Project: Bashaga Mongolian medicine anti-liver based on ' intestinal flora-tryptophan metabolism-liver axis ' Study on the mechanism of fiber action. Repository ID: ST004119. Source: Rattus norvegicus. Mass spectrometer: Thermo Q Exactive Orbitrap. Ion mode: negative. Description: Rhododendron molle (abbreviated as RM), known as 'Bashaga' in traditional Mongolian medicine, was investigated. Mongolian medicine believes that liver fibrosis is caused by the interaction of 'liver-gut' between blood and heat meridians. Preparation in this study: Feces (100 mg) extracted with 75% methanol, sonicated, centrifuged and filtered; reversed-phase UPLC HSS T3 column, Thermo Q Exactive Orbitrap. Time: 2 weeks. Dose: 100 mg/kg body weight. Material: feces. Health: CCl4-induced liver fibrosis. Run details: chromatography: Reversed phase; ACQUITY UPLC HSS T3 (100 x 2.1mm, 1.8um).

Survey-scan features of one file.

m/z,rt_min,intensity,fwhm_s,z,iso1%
268.0496,1.77,8.6e4,11,-,-
202.0713,1.77,8.6e4,19,-,-
203.0124,1.77,8.5e4,13,-,-
254.0338,1.77,8.2e4,13,-,-
665.2143,1.77,8.2e4,11,-,-
374.0939,1.77,7.9e4,11,-,-
230.0777,1.77,7.4e4,9,-,-
225.0988,1.77,7.3e4,13,-,-
309.0758,1.77,7.3e4,9,-,-
167.0010,1.77,6.9e4,13,-,-
105.0180,1.77,6.9e4,25,-,-
462.1726,1.77,6.9e4,9,-,-
459.1360,1.77,6.9e4,9,-,-
255.0177,1.77,6.7e4,17,-,-
266.0339,1.77,6.6e4,11,-,-
319.1145,1.77,6.4e4,17,-,-
589.1619,1.77,6.3e4,9,-,-
299.1358,1.77,5.9e4,11,-,-
382.1356,1.77,5.9e4,11,-,-
194.0120,1.77,5.9e4,15,-,-
201.0874,1.77,5.8e4,11,-,-
461.1517,1.77,5.4e4,11,-,-
251.0770,1.77,5.3e4,11,-,-
339.0936,1.77,5.2e4,9,-,-
335.1459,1.77,5.1e4,9,-,-
222.0978,1.77,5.0e4,13,-,-
267.0720,1.77,4.8e4,15,-,-
327.1305,1.77,4.7e4,13,-,-
327.0944,1.77,4.6e4,32,-,-
329.0547,1.77,4.5e4,11,-,-
195.0325,1.77,4.5e4,17,-,-
539.1385,1.77,4.4e4,21,-,-
236.0772,1.77,4.4e4,17,-,-
248.0774,1.77,4.4e4,19,-,-
289.9733,1.77,4.2e4,13,-,-
206.1026,1.77,4.2e4,9,-,-
297.1198,1.77,4.2e4,11,-,-
250.0389,1.77,4.1e4,9,-,-
176.0556,1.77,4.1e4,11,-,-
144.0291,1.77,4.0e4,11,-,-
343.9946,1.77,4.0e4,15,-,-
306.0831,1.77,4.0e4,13,-,-
199.0716,1.77,3.9e4,13,-,-
232.0822,1.77,3.7e4,11,-,-
827.2653,1.77,3.7e4,13,-,-
371.1193,1.77,3.6e4,13,-,-
415.1455,1.77,3.6e4,15,-,-
140.0341,1.77,3.6e4,15,-,-
401.1300,1.77,3.5e4,11,-,-
323.0987,1.77,3.5e4,13,-,-
270.0653,1.77,3.5e4,21,-,-
272.0890,1.77,3.4e4,9,-,-
191.0553,1.77,3.4e4,26,-,-
500.0713,1.77,3.4e4,11,-,-
206.9962,1.77,3.4e4,17,-,-
427.2309,1.77,3.0e4,11,-,-
155.0451,1.77,2.9e4,15,-,-
344.0835,1.77,2.9e4,11,-,-
223.1083,1.81,4.4e5,11,-,-
217.0824,1.81,3.7e5,9,-,-
238.1293,1.81,3.4e5,9,-,-
173.0922,1.81,1.9e5,13,-,-
503.1618,1.81,1.8e5,13,1,23
182.0562,1.81,1.7e5,11,-,-
235.0454,1.81,1.5e5,9,-,-
243.0983,1.81,1.5e5,9,-,-
174.0762,1.81,1.5e5,11,-,-
285.0220,1.81,1.4e5,9,-,-
200.0669,1.81,1.2e5,11,-,-
299.0982,1.81,1.2e5,9,-,-
318.1304,1.81,1.1e5,13,-,-
244.0936,1.81,1.1e5,9,-,-
145.0971,1.81,1.1e5,9,-,-
196.0720,1.81,1.1e5,11,-,-
152.0107,1.81,9.7e4,9,-,-
301.1039,1.81,9.2e4,11,-,-
247.0933,1.81,8.9e4,11,-,-
239.0227,1.81,8.7e4,11,-,-
267.0986,1.81,8.5e4,9,-,-
264.1451,1.81,8.4e4,9,-,-
311.0984,1.81,8.0e4,15,-,-
305.1353,1.81,8.0e4,21,-,-
473.1510,1.81,7.1e4,11,-,-
188.0920,1.81,7.0e4,13,-,-
232.0393,1.81,6.9e4,9,-,-
290.0881,1.81,6.9e4,17,-,-
536.1466,1.81,6.9e4,11,-,-
231.0982,1.81,6.9e4,11,-,-
262.0568,1.81,6.6e4,9,-,-
486.1576,1.81,6.4e4,9,-,-
288.1200,1.81,6.3e4,9,-,-
337.0784,1.81,5.9e4,13,-,-
278.0449,1.81,5.8e4,9,-,-
110.9567,1.81,5.7e4,13,-,-
310.0135,1.81,5.6e4,11,-,-
245.0775,1.81,5.4e4,15,-,-
250.0500,1.81,5.2e4,9,-,-
218.0664,1.81,5.0e4,15,-,-
399.1143,1.81,4.9e4,9,-,-
275.0885,1.81,4.8e4,13,-,-
